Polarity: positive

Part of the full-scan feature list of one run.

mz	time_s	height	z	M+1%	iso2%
406.554	147	3.3e3	-	-	-
434.875	148	8.5e3	3	56	-
418.200	148	5.7e3	-	-	-
272.933	148	7.4e3	-	-	-
359.166	148	7.2e3	-	-	-
547.950	148	4.9e3	3	97	-
652.312	148	3.5e3	-	-	-
319.135	148	3.4e3	-	-	-
454.728	149	3.2e3	-	-	-
301.118	149	1.0e4	1	13	-
458.558	149	5.8e3	3	98	-
425.231	149	3.4e3	-	-	-
384.773	149	9.1e3	2	49	-
477.561	149	8.5e3	3	76	-
274.965	149	3.3e3	-	-	-
520.242	150	2.2e4	3	76	-
128.019	150	1.5e4	-	-	-
174.022	150	1.5e4	-	-	-
779.854	150	6.8e3	2	83	-
514.917	150	5.3e3	1	21	-
505.599	150	4.0e3	3	50	-
760.883	150	1.7e4	2	73	-
771.869	150	5.4e3	1	41	-
532.889	150	4.4e3	3	74	-
465.234	150	8.5e3	1	29	-
344.182	150	5.4e3	-	-	-
639.342	150	3.3e3	-	-	-
318.878	151	1.3e4	-	-	-
188.917	151	1.3e4	-	-	-
429.255	151	1.1e4	-	-	-
231.908	151	1.1e4	-	-	-
350.835	151	1.1e4	-	-	-
120.080	151	1.0e4	-	-	-
273.954	151	8.1e3	-	-	-
100.112	151	7.5e3	-	-	-
77.038	151	6.6e3	-	-	-
216.952	151	4.5e3	-	-	-
167.013	151	1.9e4	-	-	-
585.371	151	1.4e4	-	-	-
255.942	151	1.4e4	-	-	-
257.975	151	5.9e3	-	-	-
293.191	151	5.5e3	2	31	-
129.978	151	4.4e3	-	-	-
364.187	151	4.1e3	-	-	-
649.345	151	4.0e3	-	-	-
497.001	151	3.4e3	-	-	-
392.675	152	1.2e4	2	33	-
392.925	152	1.0e4	-	-	-
402.168	152	3.7e3	-	-	-
523.234	152	1.5e4	3	73	-
765.367	152	1.4e4	2	80	-
146.060	152	7.8e3	-	-	-
383.190	152	5.0e3	-	-	-
517.905	152	3.9e3	3	74	-
396.870	152	2.1e4	3	68	-
437.752	152	1.5e4	2	46	-
295.128	152	7.2e3	-	-	-
470.724	152	3.4e3	-	-	-
409.520	152	3.2e3	-	-	-
268.154	153	1.4e4	1	17	-
156.041	153	9.8e3	2	16	-
263.138	153	8.5e3	-	-	-
456.726	153	7.3e3	2	52	-
560.255	153	7.1e3	3	79	-
304.820	153	7.0e3	3	57	-
594.801	153	5.6e3	2	66	-
820.905	153	5.4e3	2	81	-
397.544	153	5.1e3	-	-	-
236.073	153	4.3e3	-	-	-
90.526	153	3.4e3	-	-	-
130.159	153	4.6e3	-	-	-
344.227	153	2.4e4	1	13	-
220.063	153	1.1e4	-	-	-
126.990	153	5.2e3	-	-	-
147.035	153	4.2e3	-	-	-
174.058	153	4.1e3	-	-	-
365.156	154	6.4e3	-	-	-
481.223	154	3.8e3	2	55	-
255.945	154	1.3e4	-	-	-
519.247	154	8.8e3	2	49	-
218.977	154	4.5e3	-	-	-
547.759	154	2.1e4	2	53	-
463.910	154	7.1e3	3	82	-
378.157	155	7.4e3	3	63	-
372.219	155	6.9e3	2	45	-
381.224	155	4.1e3	2	46	-
566.729	155	3.9e3	2	40	-
491.749	155	9.1e3	2	53	-
177.953	155	6.4e3	-	-	-
273.951	155	6.4e3	-	-	-
358.198	155	6.1e3	-	-	-
583.276	155	1.2e4	2	56	-
246.170	155	8.6e3	-	-	-
381.479	155	3.4e3	-	-	-
401.839	156	5.3e3	-	-	-
459.989	156	4.3e3	2	60	-
460.240	156	4.3e3	-	-	-
679.217	156	4.4e3	-	-	-
173.928	156	3.3e3	-	-	-
660.921	156	1.4e4	-	-	-
770.737	156	1.3e4	-	-	-
661.058	156	1.0e4	-	-	-
771.068	156	8.7e3	-	-	-
834.410	156	7.1e3	-	-	-
456.230	156	7.1e3	2	53	-
578.302	156	6.8e3	-	-	-
661.206	156	6.2e3	-	-	-
770.409	156	5.3e3	-	-	-
679.352	156	5.0e3	-	-	-
678.928	156	4.9e3	-	-	-
792.070	156	4.1e3	3	79	-
715.497	156	3.9e3	-	-	-
236.073	156	3.8e3	-	-	-
578.559	156	3.6e3	-	-	-
791.907	156	3.5e3	3	116	-
924.480	156	3.4e3	-	-	-
827.925	156	2.1e4	3	144	-
828.422	156	2.1e4	-	-	-
710.365	156	2.1e4	-	-	-
660.774	156	1.4e4	-	-	-
621.328	156	1.3e4	-	-	-
660.636	156	1.1e4	-	-	-
770.568	156	1.0e4	3	111	-
442.864	156	1.0e4	3	99	-
710.512	156	9.3e3	-	-	-
621.573	156	9.1e3	-	-	-
621.205	156	8.7e3	-	-	-
827.761	156	8.3e3	1	77	-
578.430	156	7.0e3	-	-	-
690.749	156	6.7e3	2	64	-
207.148	156	6.6e3	-	-	-
993.508	156	6.3e3	-	-	-
679.074	156	6.1e3	-	-	-
993.701	156	5.8e3	-	-	-
660.492	156	5.6e3	-	-	-
455.515	156	5.1e3	3	75	-
621.069	156	5.0e3	-	-	-
834.747	156	5.0e3	-	-	-
305.160	156	5.0e3	-	-	-
671.070	156	5.0e3	-	-	-
993.307	156	4.9e3	-	-	-
993.902	156	4.8e3	-	-	-
924.883	156	4.6e3	-	-	-
715.362	156	4.4e3	-	-	-
782.577	156	4.3e3	3	74	-
345.878	156	4.3e3	-	-	-
924.672	156	4.1e3	-	-	-
782.417	156	4.0e3	-	-	-
473.491	156	4.0e3	-	-	-
994.097	156	3.9e3	-	-	-
661.345	156	3.8e3	-	-	-
782.733	156	3.5e3	3	84	-
642.769	156	3.3e3	-	-	-
671.781	157	2.2e4	2	63	-
460.837	157	1.6e4	1	12	-
653.066	157	1.2e4	2	44	-
709.653	157	1.2e4	1	39	-
663.794	157	1.1e4	2	72	-
621.196	157	8.4e3	2	78	-
336.395	157	7.4e3	2	36	-
435.542	157	6.9e3	3	70	-
573.756	157	6.7e3	2	51	-
516.288	157	6.1e3	-	-	-
670.925	157	5.7e3	-	-	-
461.504	157	5.5e3	-	-	-
682.772	157	4.5e3	-	-	-
473.482	157	4.4e3	3	66	-
453.513	157	4.3e3	3	53	-
834.249	157	3.9e3	3	160	-
749.390	157	3.8e3	3	70	-
670.779	157	3.7e3	-	-	-
642.620	157	3.7e3	-	-	-
642.330	157	3.4e3	-	-	-
715.647	157	3.2e3	-	-	-
605.332	157	6.0e3	-	-	-
399.522	157	5.7e3	-	-	-
336.644	157	5.1e3	-	-	-
403.888	157	4.6e3	3	71	-
392.187	157	4.4e3	-	-	-
373.215	157	3.9e3	-	-	-
745.417	157	6.5e3	-	-	-
609.273	157	5.5e3	-	-	-
176.554	157	4.8e3	-	-	-
442.588	158	3.3e3	-	-	-
177.137	158	4.1e3	-	-	-
733.848	158	5.2e3	1	31	-
502.217	158	4.3e3	3	79	-
373.145	159	4.4e3	-	-	-
350.108	159	5.4e3	-	-	-
257.975	159	6.1e3	-	-	-
371.228	160	2.2e4	1	17	-
279.096	160	7.4e3	-	-	-
118.122	160	6.3e3	-	-	-
409.181	160	5.4e3	-	-	-
593.908	160	6.8e3	-	-	-
594.110	160	5.1e3	-	-	-
236.070	160	4.1e3	-	-	-
362.238	160	3.8e3	-	-	-
594.308	160	3.8e3	-	-	-
676.585	160	5.7e3	-	-	-
